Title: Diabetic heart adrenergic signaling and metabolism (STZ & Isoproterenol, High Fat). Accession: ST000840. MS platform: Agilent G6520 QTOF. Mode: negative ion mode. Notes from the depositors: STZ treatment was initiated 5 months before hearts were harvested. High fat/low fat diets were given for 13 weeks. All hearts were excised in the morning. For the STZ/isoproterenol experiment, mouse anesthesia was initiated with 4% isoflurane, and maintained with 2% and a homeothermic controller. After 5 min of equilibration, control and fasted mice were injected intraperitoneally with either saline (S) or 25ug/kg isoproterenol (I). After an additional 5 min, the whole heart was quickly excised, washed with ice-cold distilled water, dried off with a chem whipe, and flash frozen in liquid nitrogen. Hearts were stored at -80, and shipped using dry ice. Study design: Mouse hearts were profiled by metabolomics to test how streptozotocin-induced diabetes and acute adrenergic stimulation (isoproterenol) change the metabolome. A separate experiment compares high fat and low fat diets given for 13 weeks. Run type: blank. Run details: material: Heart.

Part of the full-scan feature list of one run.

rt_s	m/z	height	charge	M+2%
737	338.790	1.9e3	-	-
737	554.735	1.9e3	-	-
738	180.934	2.9e3	-	-
738	376.210	2.8e3	1	-
738	238.886	1.8e3	-	-
739	386.791	2.1e3	-	-
741	302.871	3.8e3	-	-
741	846.562	3.3e3	-	-
741	440.761	2.7e3	-	-
743	318.832	3.8e3	-	-
743	366.828	3.6e3	-	-
743	546.727	1.6e3	-	-
743	254.857	1.5e3	-	-
744	206.902	2.7e3	-	-
745	165.031	6.5e3	-	-
745	167.070	2.9e3	-	-
745	227.090	2.8e3	-	-
745	604.294	2.0e3	-	-
746	220.929	4.8e3	-	-
746	203.046	4.2e3	-	-
746	185.080	2.3e3	-	-
746	524.704	1.6e3	-	-
747	219.019	2.5e3	-	-
747	221.013	1.9e3	-	-
748	180.940	3.0e3	-	-
748	392.759	1.5e3	-	-
748	360.812	1.5e3	-	-
749	448.773	4.3e3	-	-
749	440.766	2.4e3	-	-
749	243.062	1.9e3	-	-
749	554.723	1.4e3	-	-
750	294.607	2.4e3	2	-
750	254.861	1.7e3	-	-
750	443.114	1.5e3	-	-
751	358.836	1.7e3	-	-
751	292.815	1.5e3	-	-
751	350.194	1.4e3	-	-
752	458.731	2.5e3	-	-
752	604.794	1.6e3	2	-
752	201.053	1.5e3	-	-
753	441.115	3.0e3	-	-
753	344.810	2.0e3	-	-
754	189.031	2.1e3	-	-
754	204.998	2.0e3	-	-
755	214.859	2.0e3	-	-
756	400.771	4.3e3	-	-
756	280.831	3.5e3	-	-
757	870.559	1.6e3	-	-
759	328.835	1.9e3	-	-
759	308.086	1.6e3	-	-
760	283.251	1.6e3	-	-
761	358.790	3.7e3	-	-
761	236.902	3.1e3	-	-
762	847.562	1.5e3	-	-
763	416.744	3.6e3	-	-
763	504.736	1.9e3	-	-
763	466.748	1.5e3	-	-
764	580.667	1.8e3	-	-
765	480.727	2.4e3	-	-
765	538.691	2.2e3	-	-
765	570.708	1.5e3	-	-
765	310.782	1.5e3	-	-
766	207.058	2.0e3	-	-
766	360.803	1.7e3	-	-
766	424.800	1.7e3	-	-
767	506.731	2.2e3	-	-
767	416.814	1.9e3	-	-
768	382.802	3.9e3	-	-
768	596.644	1.7e3	-	-
771	334.800	3.7e3	-	-
771	236.902	3.4e3	-	-
771	344.812	2.2e3	-	-
772	432.796	2.9e3	-	-
772	320.825	2.3e3	-	-
772	602.659	1.4e3	-	-
773	464.748	3.8e3	-	-
773	352.767	2.9e3	-	-
774	472.709	1.8e3	-	-
774	476.703	1.5e3	-	-
775	156.982	4.4e3	-	-
775	480.723	2.7e3	-	-
775	456.736	2.3e3	-	-
775	578.672	1.6e3	-	-
776	522.708	2.5e3	-	-
776	212.864	2.0e3	-	-
776	114.973	2.0e3	-	-
777	150.047	2.6e3	-	-
777	520.710	2.1e3	-	-
777	402.768	2.1e3	-	-
778	294.809	5.9e3	-	-
778	194.036	4.6e3	-	-
778	154.911	4.2e3	-	-
778	540.684	1.5e3	-	-
778	570.702	1.5e3	-	-
779	358.787	4.7e3	-	-
780	398.776	3.1e3	-	-
780	514.700	1.5e3	-	-
782	254.862	1.8e3	-	-
783	236.901	2.8e3	-	-
783	292.814	2.2e3	-	-
